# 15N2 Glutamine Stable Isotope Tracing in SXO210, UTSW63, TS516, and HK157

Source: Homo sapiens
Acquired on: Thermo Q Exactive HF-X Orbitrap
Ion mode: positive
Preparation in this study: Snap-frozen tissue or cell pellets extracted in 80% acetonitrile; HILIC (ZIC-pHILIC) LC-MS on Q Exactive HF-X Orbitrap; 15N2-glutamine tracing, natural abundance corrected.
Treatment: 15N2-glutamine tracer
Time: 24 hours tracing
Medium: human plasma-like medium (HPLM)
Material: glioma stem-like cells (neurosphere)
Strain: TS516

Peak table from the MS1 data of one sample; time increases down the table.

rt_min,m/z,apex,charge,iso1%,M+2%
15.45,348.069,7.8e4,-,-,-
15.45,118.068,6.8e4,-,-,-
15.45,102.055,5.8e4,-,-,-
15.45,99.080,5.7e4,-,-,-
15.45,187.126,5.7e4,-,-,-
15.45,263.087,4.7e4,-,-,-
15.45,250.055,4.3e4,-,-,-
15.45,86.042,4.3e4,-,-,-
15.45,123.116,4.2e4,-,-,-
15.45,121.007,3.9e4,-,-,-
15.45,127.075,3.7e4,-,-,-
15.45,113.107,3.6e4,-,-,-
15.45,350.014,3.4e4,-,-,-
15.45,114.055,3.2e4,-,-,-
15.45,155.106,2.6e4,-,-,-
15.46,299.061,3.9e5,-,-,-
15.46,130.049,2.5e5,-,-,-
15.46,136.061,2.2e5,-,-,-
15.46,132.076,1.7e5,-,-,-
15.46,237.115,1.6e5,-,-,-
15.46,224.831,1.5e5,-,-,-
15.46,121.101,1.4e5,-,-,-
15.46,79.054,1.1e5,-,-,-
15.46,221.145,1.1e5,-,-,-
15.46,114.066,9.0e4,-,-,-
15.46,133.085,8.5e4,-,-,-
15.46,160.901,8.5e4,-,-,-
15.46,166.107,8.3e4,-,-,-
15.46,184.073,7.8e4,-,-,-
15.46,298.943,7.7e4,-,-,-
15.46,83.049,7.6e4,-,-,-
15.46,170.096,7.5e4,-,-,-
15.46,144.065,7.5e4,-,-,-
15.46,97.065,7.4e4,-,-,-
15.46,93.070,7.3e4,-,-,-
15.46,171.112,7.2e4,-,-,-
15.46,150.044,7.2e4,-,-,-
15.46,214.090,7.0e4,-,-,-
15.46,121.064,6.9e4,-,-,-
15.46,147.112,6.9e4,-,-,-
15.46,210.133,6.7e4,-,-,-
15.46,250.037,6.2e4,-,-,-
15.46,205.047,4.8e4,-,-,-
15.46,142.948,4.7e4,-,-,-
15.46,438.840,4.7e4,-,-,-
15.46,107.085,4.4e4,-,-,-
15.46,161.096,4.3e4,-,-,-
15.46,165.050,4.0e4,-,-,-
15.46,189.091,3.8e4,-,-,-
15.46,225.077,3.8e4,-,-,-
15.46,221.102,3.7e4,-,-,-
15.46,77.624,3.0e4,-,-,-
15.48,357.065,3.9e5,1,24,-
15.48,147.065,3.0e5,-,-,-
15.48,95.085,2.9e5,-,-,-
15.48,175.118,2.8e5,-,-,-
15.48,297.081,2.1e5,1,32,18
15.48,224.062,1.9e5,-,-,-
15.48,73.047,1.3e5,-,-,-
15.48,300.060,8.5e4,-,-,-
15.48,95.060,7.9e4,-,-,-
15.48,98.975,6.8e4,-,-,-
15.48,206.102,6.3e4,-,-,-
15.48,99.055,6.3e4,-,-,-
15.48,94.929,6.2e4,-,-,-
15.48,132.065,6.0e4,-,-,-
15.48,211.008,5.9e4,-,-,-
15.48,256.933,5.0e4,-,-,-
15.48,285.068,4.0e4,-,-,-
15.48,301.058,4.0e4,-,-,-
15.48,115.075,3.8e4,-,-,-
15.48,123.080,3.7e4,-,-,-
15.48,77.071,3.7e4,-,-,-
15.48,125.096,3.6e4,-,-,-
15.48,129.091,3.5e4,-,-,-
15.48,98.060,3.5e4,-,-,-
15.48,210.014,3.0e4,-,-,-
15.48,77.625,2.9e4,-,-,-
15.50,387.148,4.0e5,1,20,-
15.50,313.112,3.5e5,-,-,-
15.50,341.017,3.4e5,1,22,20
15.50,226.042,3.4e5,-,-,-
15.50,234.076,2.6e5,-,-,-
15.50,84.044,2.3e5,-,-,-
15.50,88.075,2.1e5,-,-,-
15.50,204.055,1.9e5,-,-,-
15.50,227.021,1.7e5,-,-,-
15.50,104.070,1.3e5,-,-,-
15.50,179.990,1.3e5,-,-,-
15.50,452.879,1.2e5,-,-,-
15.50,116.070,1.2e5,-,-,-
15.50,123.055,1.2e5,-,-,-
15.50,233.967,1.1e5,-,-,-
15.50,359.028,1.0e5,-,-,-
15.50,275.923,1.0e5,-,-,-
15.50,153.127,9.4e4,-,-,-
15.50,83.060,8.5e4,-,-,-
15.50,85.028,7.1e4,-,-,-
15.50,313.982,6.3e4,-,-,-
15.50,102.997,6.3e4,-,-,-
15.50,298.102,6.2e4,-,-,-
15.50,368.894,6.1e4,-,-,-
15.50,231.062,6.0e4,-,-,-
15.50,167.055,6.0e4,-,-,-
15.50,266.998,4.9e4,-,-,-
15.50,300.859,4.6e4,-,-,-
15.50,100.039,4.6e4,-,-,-
15.50,137.096,4.1e4,-,-,-
15.50,124.039,3.9e4,-,-,-
15.50,103.086,3.8e4,-,-,-
15.50,273.960,3.6e4,-,-,-
15.50,299.096,3.5e4,-,-,-
15.50,378.900,3.5e4,-,-,-
15.50,162.075,3.1e4,-,-,-
15.52,188.092,3.8e5,-,-,-
15.52,114.091,2.6e5,-,-,-
15.52,74.060,2.1e5,-,-,-
15.52,91.054,2.1e5,-,-,-
15.52,143.039,2.0e5,-,-,-
15.52,128.953,1.9e5,-,-,-
15.52,249.057,1.3e5,-,-,-
15.52,322.077,1.3e5,-,-,-
15.52,78.955,9.5e4,-,-,-
15.52,198.984,8.9e4,-,-,-
15.52,155.990,8.4e4,-,-,-
15.52,180.086,8.0e4,-,-,-
15.52,93.021,7.8e4,-,-,-
15.52,90.055,7.5e4,-,-,-
15.52,112.050,7.1e4,-,-,-
15.52,262.110,6.8e4,-,-,-
15.52,224.084,5.7e4,-,-,-
15.52,256.983,5.6e4,-,-,-
15.52,170.128,5.6e4,-,-,-
15.52,276.907,5.5e4,-,-,-
15.52,156.076,4.7e4,-,-,-
15.52,113.096,4.2e4,-,-,-
15.52,350.884,3.9e4,-,-,-
